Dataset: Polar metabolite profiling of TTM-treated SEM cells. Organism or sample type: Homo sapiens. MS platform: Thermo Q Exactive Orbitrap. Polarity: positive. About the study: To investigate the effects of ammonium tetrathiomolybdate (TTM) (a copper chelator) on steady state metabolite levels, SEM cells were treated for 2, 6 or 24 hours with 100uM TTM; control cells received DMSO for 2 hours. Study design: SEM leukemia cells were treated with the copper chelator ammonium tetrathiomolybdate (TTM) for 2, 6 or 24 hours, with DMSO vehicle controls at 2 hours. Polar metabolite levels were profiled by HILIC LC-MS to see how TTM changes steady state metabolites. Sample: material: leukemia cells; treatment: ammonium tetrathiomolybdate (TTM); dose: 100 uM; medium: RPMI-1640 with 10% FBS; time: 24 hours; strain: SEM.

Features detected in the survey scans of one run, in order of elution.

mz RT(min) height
180.087 8.04 5.4e5
363.050 8.04 3.9e5
330.119 8.04 3.5e5
342.083 8.04 3.3e5
346.125 8.04 2.5e5
168.139 8.04 2.2e5
241.082 8.06 7.1e5
307.114 8.06 6.6e5
374.110 8.06 6.4e5
185.050 8.06 6.2e5
206.066 8.06 5.2e5
330.082 8.06 4.9e5
269.040 8.06 4.8e5
203.051 8.06 4.3e5
185.045 8.06 4.0e5
273.080 8.06 3.7e5
270.061 8.06 3.6e5
258.061 8.06 3.5e5
203.085 8.06 3.4e5
279.119 8.06 3.3e5
401.120 8.06 3.2e5
445.147 8.06 2.9e5
138.032 8.06 2.5e5
344.099 8.08 6.6e5
305.099 8.08 5.8e5
348.093 8.08 5.8e5
315.119 8.08 5.1e5
165.055 8.08 5.0e5
239.103 8.08 4.6e5
233.086 8.08 4.3e5
376.125 8.08 4.0e5
218.103 8.08 3.8e5
103.059 8.08 3.5e5
164.056 8.08 3.5e5
366.140 8.08 3.2e5
139.039 8.08 3.1e5
207.098 8.08 3.0e5
136.061 8.08 2.9e5
173.021 8.08 2.9e5
72.045 8.08 2.7e5
349.125 8.08 2.7e5
284.088 8.08 2.5e5
121.069 8.08 2.5e5
418.135 8.08 2.4e5
362.109 8.10 9.2e5
216.051 8.10 8.5e5
145.100 8.10 8.3e5
166.072 8.10 8.0e5
215.075 8.10 7.1e5
314.088 8.10 6.9e5
300.072 8.10 6.3e5
346.094 8.10 6.0e5
175.072 8.10 5.6e5
179.082 8.10 5.2e5
348.130 8.10 4.9e5
398.073 8.10 4.7e5
422.131 8.10 4.3e5
326.108 8.10 4.3e5
356.099 8.10 4.1e5
333.130 8.10 3.9e5
360.093 8.10 3.8e5
158.045 8.10 3.7e5
296.077 8.10 3.6e5
388.125 8.10 3.3e5
190.035 8.10 3.3e5
167.053 8.10 3.2e5
119.034 8.10 3.1e5
438.125 8.10 2.8e5
332.109 8.10 2.8e5
325.104 8.10 2.7e5
434.131 8.10 2.7e5
123.044 8.10 2.6e5
208.072 8.10 2.4e5
147.029 8.10 2.4e5
195.077 8.10 2.2e5
266.066 8.10 2.2e5
337.020 8.12 8.3e5
112.040 8.12 8.0e5
324.093 8.12 7.8e5
281.068 8.12 6.4e5
284.077 8.12 6.2e5
218.066 8.12 6.0e5
193.082 8.12 5.9e5
313.104 8.12 5.7e5
205.090 8.12 5.6e5
335.109 8.12 5.4e5
128.035 8.12 5.3e5
188.092 8.12 4.9e5
333.082 8.12 4.0e5
406.135 8.12 3.9e5
355.114 8.12 3.8e5
403.136 8.12 3.7e5
208.046 8.12 3.6e5
400.125 8.12 3.6e5
410.043 8.12 3.5e5
356.119 8.12 3.4e5
233.066 8.12 3.3e5
299.124 8.12 3.1e5
487.088 8.12 3.0e5
390.104 8.12 2.9e5
402.104 8.12 2.9e5
227.067 8.12 2.8e5
312.072 8.12 2.8e5
238.072 8.12 2.7e5
176.056 8.12 2.7e5
162.040 8.12 2.6e5
424.146 8.12 2.6e5
325.009 8.12 2.5e5
183.041 8.14 8.4e5
235.101 8.14 8.3e5
301.104 8.14 8.3e5
110.024 8.14 6.8e5
268.082 8.14 5.4e5
181.061 8.14 5.2e5
125.035 8.14 5.2e5
404.120 8.14 5.1e5
138.055 8.14 4.9e5
269.077 8.14 4.4e5
226.093 8.14 4.2e5
300.108 8.14 3.4e5
239.067 8.14 3.3e5
371.109 8.14 3.1e5
431.145 8.14 2.9e5
505.098 8.14 2.9e5
263.057 8.14 2.8e5
230.140 8.14 2.5e5
147.077 8.14 2.4e5
360.130 8.14 2.4e5
178.123 8.14 2.2e5
254.066 8.16 4.0e5
127.039 8.16 3.2e5
282.061 8.16 2.9e5
345.130 8.16 2.7e5
319.024 8.18 5.3e5
336.130 8.18 5.1e5
296.098 8.18 4.9e5
268.046 8.18 4.5e5
386.109 8.18 3.6e5
159.150 8.18 3.1e5
378.152 8.18 2.8e5
385.125 8.18 2.7e5
84.045 8.20 9.2e5
302.054 8.20 5.5e5
666.134 8.20 5.3e5
283.093 8.20 4.5e5
263.096 8.20 4.3e5
329.099 8.20 4.2e5
332.076 8.20 3.2e5
116.107 8.20 2.3e5
308.135 8.20 2.3e5
471.128 8.22 8.5e5
299.088 8.22 5.6e5
287.077 8.22 4.9e5
315.081 8.22 4.8e5
304.067 8.22 3.1e5
98.097 8.22 2.6e5
230.086 8.22 2.3e5
332.098 8.24 8.6e5
306.015 8.24 4.7e5
275.124 8.24 4.6e5
305.088 8.24 4.0e5
470.131 8.24 2.9e5
308.013 8.24 2.7e5
381.151 8.26 2.8e5
156.150 8.26 2.4e5
321.130 8.27 5.2e5
147.040 8.27 4.9e5
306.083 8.27 3.8e5
196.074 8.27 3.6e5
269.066 8.27 3.3e5
331.045 8.27 2.7e5
145.170 8.27 2.2e5
332.109 8.27 2.2e5
194.118 8.29 8.4e5
345.081 8.29 6.6e5
247.141 8.29 3.8e5
219.108 8.29 3.2e5
112.095 8.29 3.2e5
286.056 8.29 2.5e5
416.119 8.29 2.1e5
165.066 8.29 2.1e5
240.098 8.29 1.9e5
122.082 8.29 1.7e5
444.058 8.31 8.7e5
446.055 8.31 8.0e5
336.054 8.31 7.4e5
719.060 8.31 5.5e5
497.062 8.31 4.9e5
285.048 8.31 4.8e5
325.032 8.31 4.3e5
391.054 8.31 4.2e5
253.082 8.31 2.9e5
167.034 8.31 2.1e5
499.058 8.33 6.5e5
179.041 8.33 4.8e5
177.044 8.33 4.8e5
219.087 8.33 4.4e5
393.051 8.33 4.4e5
342.045 8.33 4.1e5
368.156 8.33 3.6e5
287.044 8.33 3.3e5
193.090 8.33 3.2e5
707.078 8.33 3.2e5
442.061 8.33 3.2e5
123.100 8.33 2.7e5
155.088 8.33 2.6e5
433.097 8.33 2.5e5
186.088 8.33 2.2e5
230.078 8.35 7.9e5
448.052 8.35 6.0e5
153.091 8.35 5.4e5
501.056 8.35 3.7e5
124.063 8.35 2.1e5
281.077 8.37 2.6e5
174.998 8.37 2.4e5
326.126 8.39 5.0e5
394.135 8.39 4.9e5
136.061 8.39 3.8e5
266.124 8.39 3.5e5
354.084 8.39 3.2e5
254.088 8.39 2.2e5
327.119 8.39 2.2e5
326.109 8.39 1.8e5
302.135 8.39 1.7e5
173.064 8.39 1.6e5
331.114 8.41 4.3e5
363.122 8.41 3.1e5
285.061 8.41 2.6e5
137.071 8.41 2.4e5
462.363 8.41 2.2e5
382.115 8.41 2.0e5
357.082 8.41 1.8e5
314.135 8.41 1.5e5
285.109 8.43 7.6e5
566.001 8.43 6.4e5
228.051 8.43 5.7e5
403.086 8.43 4.6e5
446.130 8.43 4.1e5
371.109 8.43 3.9e5
186.197 8.43 3.5e5
361.125 8.43 2.7e5
420.115 8.43 2.0e5
330.130 8.43 1.6e5
324.129 8.45 8.7e5
288.071 8.45 4.7e5
292.114 8.45 2.5e5
151.097 8.45 2.2e5
189.051 8.45 2.0e5
435.119 8.45 1.8e5
263.124 8.47 3.7e5
231.048 8.47 2.8e5
295.093 8.47 1.8e5
216.098 8.49 3.3e5
145.170 8.49 2.7e5
158.082 8.49 1.4e5
106.087 8.50 4.0e5
466.157 8.50 2.0e5
332.147 8.50 1.7e5
261.072 8.50 1.5e5
136.113 8.52 5.2e5
416.999 8.52 2.7e5
415.010 8.52 2.5e5
144.175 8.52 2.2e5
213.051 8.52 1.7e5
245.064 8.54 1.8e5
426.162 8.54 1.8e5
356.073 8.56 3.4e5
290.135 8.56 2.1e5
103.059 8.58 2.0e5
303.130 8.58 1.6e5
333.060 8.60 4.0e5
229.119 8.60 3.2e5
142.134 8.60 2.3e5
399.252 8.60 2.1e5
269.114 8.62 8.5e5
107.066 8.62 6.9e5
280.093 8.62 5.8e5
78.067 8.62 5.0e5
144.139 8.62 2.6e5
156.139 8.62 1.8e5
124.073 8.62 1.6e5
357.130 8.62 1.4e5
243.062 8.62 1.4e5
141.139 8.64 6.9e5
499.218 8.64 6.6e5
212.213 8.64 4.5e5
197.056 8.64 3.7e5
274.112 8.64 3.2e5
294.110 8.64 2.8e5
385.053 8.64 2.7e5
323.109 8.64 2.7e5
312.120 8.64 2.2e5
316.164 8.64 2.2e5
448.365 8.64 2.0e5
432.115 8.64 1.9e5
256.103 8.64 1.8e5
255.060 8.64 1.7e5
313.144 8.64 1.6e5
114.111 8.64 1.6e5
395.016 8.66 8.3e5
261.058 8.66 7.1e5
355.024 8.66 6.8e5
205.082 8.66 6.2e5
135.096 8.66 5.8e5
182.045 8.66 5.5e5
304.114 8.66 4.7e5
382.135 8.66 3.9e5
432.145 8.66 3.8e5
251.124 8.66 3.8e5
149.045 8.66 3.2e5
410.991 8.66 2.5e5
278.107 8.66 2.4e5
433.147 8.66 1.8e5
287.096 8.66 1.7e5
296.077 8.66 1.7e5
169.061 8.66 1.7e5
98.984 8.66 1.6e5
337.125 8.66 1.6e5
355.114 8.66 1.5e5
472.147 8.66 1.5e5
133.063 8.66 1.5e5
300.109 8.66 1.4e5
120.045 8.68 2.5e5
333.108 8.68 2.4e5
139.039 8.68 2.1e5
428.083 8.68 1.7e5
115.087 8.68 1.6e5
357.120 8.70 6.8e5
379.031 8.70 5.5e5
374.076 8.70 5.1e5
426.125 8.70 2.4e5
237.170 8.70 2.2e5
296.132 8.70 1.9e5
389.120 8.70 1.9e5
284.098 8.70 1.8e5
270.055 8.70 1.7e5
384.094 8.70 1.5e5
159.077 8.72 7.7e5
170.129 8.72 6.8e5
489.141 8.72 6.8e5
378.104 8.72 5.3e5
365.119 8.72 4.9e5
362.075 8.72 4.2e5
379.045 8.72 3.3e5
430.136 8.72 3.2e5
305.068 8.72 2.7e5
475.019 8.72 2.7e5
164.092 8.72 2.5e5
226.092 8.72 2.5e5
397.042 8.72 2.3e5
421.336 8.72 2.0e5
317.087 8.72 1.7e5
281.107 8.72 1.6e5
133.074 8.72 1.6e5
198.040 8.73 6.9e5
440.141 8.73 4.6e5
431.088 8.73 4.1e5
314.098 8.73 1.6e5
317.098 8.75 4.2e5
363.141 8.75 2.7e5
452.141 8.75 2.3e5
273.072 8.75 1.8e5
129.066 8.77 9.1e5
360.141 8.77 3.8e5
211.019 8.77 3.0e5
177.087 8.77 2.9e5
384.114 8.77 2.9e5
297.058 8.77 2.7e5
240.051 8.77 2.4e5
386.147 8.77 2.0e5
401.120 8.77 1.9e5
131.118 8.77 1.7e5
291.070 8.77 1.7e5
204.044 8.79 8.4e5
410.131 8.79 6.5e5
288.056 8.79 3.4e5
412.146 8.79 2.2e5
227.067 8.79 2.0e5
388.124 8.79 1.8e5
101.017 8.79 1.7e5
544.176 8.81 4.0e5
300.120 8.81 3.4e5
333.104 8.81 2.3e5
665.166 8.83 2.2e5
307.114 8.83 2.0e5
381.151 8.83 1.7e5
335.145 8.83 1.6e5
436.146 8.83 1.5e5
345.093 8.85 3.1e5
391.139 8.85 2.5e5
298.056 8.85 2.2e5
272.088 8.85 2.1e5
687.149 8.85 1.8e5
333.070 8.85 1.5e5
305.088 8.85 1.5e5
340.124 8.87 7.1e5
257.066 8.87 6.7e5
318.119 8.87 6.7e5
265.104 8.87 6.1e5
371.043 8.87 4.8e5
